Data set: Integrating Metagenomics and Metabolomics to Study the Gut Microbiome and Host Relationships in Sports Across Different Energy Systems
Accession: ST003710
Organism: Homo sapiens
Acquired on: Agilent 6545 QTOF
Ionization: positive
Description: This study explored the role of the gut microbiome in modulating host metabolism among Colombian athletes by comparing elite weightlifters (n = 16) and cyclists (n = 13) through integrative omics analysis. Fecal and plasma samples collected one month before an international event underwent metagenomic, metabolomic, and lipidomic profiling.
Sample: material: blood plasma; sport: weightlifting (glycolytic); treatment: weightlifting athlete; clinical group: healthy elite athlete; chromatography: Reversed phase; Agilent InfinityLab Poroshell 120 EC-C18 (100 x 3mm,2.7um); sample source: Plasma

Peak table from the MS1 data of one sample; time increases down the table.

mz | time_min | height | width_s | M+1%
285.121 | 17.12 | 5.7e3 | 4 | -
253.097 | 17.12 | 5.7e3 | 4 | -
256.120 | 17.12 | 5.6e3 | 4 | -
645.256 | 17.12 | 5.3e3 | 4 | -
619.197 | 17.12 | 5.3e3 | 5 | -
623.227 | 17.12 | 4.6e3 | 4 | -
599.251 | 17.12 | 4.5e3 | 4 | -
227.118 | 17.12 | 4.3e3 | 5 | -
225.102 | 17.12 | 4.3e3 | 4 | -
478.198 | 17.12 | 3.8e3 | 5 | -
240.125 | 17.12 | 3.0e3 | 4 | -
315.254 | 17.12 | 2.9e3 | 4 | -
243.112 | 17.12 | 2.7e3 | 4 | -
421.368 | 17.12 | 2.5e3 | 5 | -
913.326 | 17.12 | 2.5e3 | 64 | -
598.508 | 17.12 | 2.0e3 | 8 | -
297.243 | 17.14 | 6.6e3 | 7 | -
305.304 | 17.14 | 5.6e3 | 151 | -
537.414 | 17.14 | 3.1e3 | 6 | -
385.347 | 17.14 | 2.7e3 | 10 | -
578.127 | 17.14 | 2.5e3 | 13 | -
105.070 | 17.14 | 2.0e3 | 8 | -
734.613 | 17.14 | 1.6e3 | 4 | -
489.417 | 17.15 | 3.2e3 | 4 | -
686.200 | 17.15 | 2.4e3 | 16 | -
626.217 | 17.15 | 2.2e3 | 6 | -
462.416 | 17.17 | 6.4e3 | 5 | -
445.389 | 17.17 | 6.1e3 | 5 | -
553.483 | 17.17 | 5.0e3 | 7 | -
401.363 | 17.17 | 4.9e3 | 4 | -
535.473 | 17.17 | 3.4e3 | 5 | -
511.398 | 17.17 | 3.1e3 | 4 | -
792.667 | 17.17 | 2.8e3 | 14 | -
543.402 | 17.17 | 2.8e3 | 19 | -
752.521 | 17.17 | 2.6e3 | 8 | -
755.542 | 17.17 | 2.1e3 | 20 | -
799.635 | 17.17 | 1.9e3 | 9 | -
777.578 | 17.17 | 1.8e3 | 6 | -
597.450 | 17.18 | 6.8e3 | 5 | 43
557.457 | 17.18 | 6.7e3 | 8 | -
711.543 | 17.18 | 5.8e3 | 43 | 48
751.573 | 17.18 | 5.2e3 | 13 | -
564.398 | 17.18 | 5.0e3 | 11 | -
563.428 | 17.18 | 4.5e3 | 5 | -
221.084 | 17.18 | 3.5e3 | 23 | -
814.575 | 17.18 | 3.3e3 | 16 | 58
818.511 | 17.18 | 3.0e3 | 37 | -
467.371 | 17.18 | 2.7e3 | 4 | -
383.331 | 17.18 | 2.5e3 | 12 | -
402.359 | 17.18 | 2.5e3 | 90 | -
902.464 | 17.18 | 2.5e3 | 21 | -
859.603 | 17.18 | 2.4e3 | 8 | -
695.510 | 17.18 | 2.3e3 | 8 | -
840.641 | 17.18 | 2.0e3 | 25 | -
820.527 | 17.18 | 1.8e3 | 7 | -
535.378 | 17.20 | 7.6e3 | 7 | -
565.404 | 17.20 | 7.5e3 | 6 | -
163.148 | 17.20 | 4.5e3 | 10 | -
789.561 | 17.20 | 3.5e3 | 11 | -
181.159 | 17.20 | 3.5e3 | 7 | -
239.162 | 17.20 | 3.2e3 | 6 | -
834.653 | 17.20 | 3.0e3 | 9 | -
575.500 | 17.20 | 2.9e3 | 6 | -
860.614 | 17.20 | 2.4e3 | 47 | -
740.556 | 17.20 | 2.3e3 | 23 | -
723.542 | 17.20 | 2.3e3 | 9 | -
805.613 | 17.20 | 2.2e3 | 19 | -
135.044 | 17.20 | 2.1e3 | 19 | -
823.605 | 17.20 | 1.9e3 | 8 | -
754.656 | 17.20 | 1.9e3 | 12 | -
719.536 | 17.20 | 1.8e3 | 6 | -
284.332 | 17.22 | 6.9e3 | 150 | -
723.510 | 17.22 | 3.7e3 | 97 | -
631.483 | 17.22 | 1.9e3 | 11 | -
1015.268 | 17.23 | 4.5e3 | 66 | -
614.536 | 17.23 | 3.0e3 | 5 | -
565.446 | 17.23 | 2.1e3 | 7 | -
851.789 | 17.23 | 2.0e3 | 16 | -
790.689 | 17.23 | 1.8e3 | 20 | -
722.588 | 17.23 | 1.7e3 | 8 | -
435.348 | 17.25 | 8.4e3 | 6 | -
97.101 | 17.25 | 2.9e3 | 11 | -
421.368 | 17.25 | 2.8e3 | 4 | -
277.217 | 17.25 | 2.7e3 | 19 | -
1056.297 | 17.25 | 2.6e3 | 33 | -
315.253 | 17.25 | 2.5e3 | 6 | -
898.317 | 17.25 | 2.1e3 | 15 | 109
563.468 | 17.27 | 8.2e3 | 18 | -
748.581 | 17.27 | 3.1e3 | 63 | -
559.516 | 17.27 | 2.2e3 | 16 | -
542.477 | 17.27 | 2.2e3 | 7 | -
575.507 | 17.27 | 1.9e3 | 6 | -
587.456 | 17.27 | 1.7e3 | 14 | -
923.293 | 17.28 | 4.5e3 | 87 | -
1073.309 | 17.28 | 3.1e3 | 75 | -
664.624 | 17.28 | 2.5e3 | 9 | -
754.566 | 17.28 | 2.4e3 | 15 | -
912.656 | 17.28 | 2.3e3 | 19 | -
719.575 | 17.28 | 2.3e3 | 59 | -
851.499 | 17.28 | 1.6e3 | 10 | -
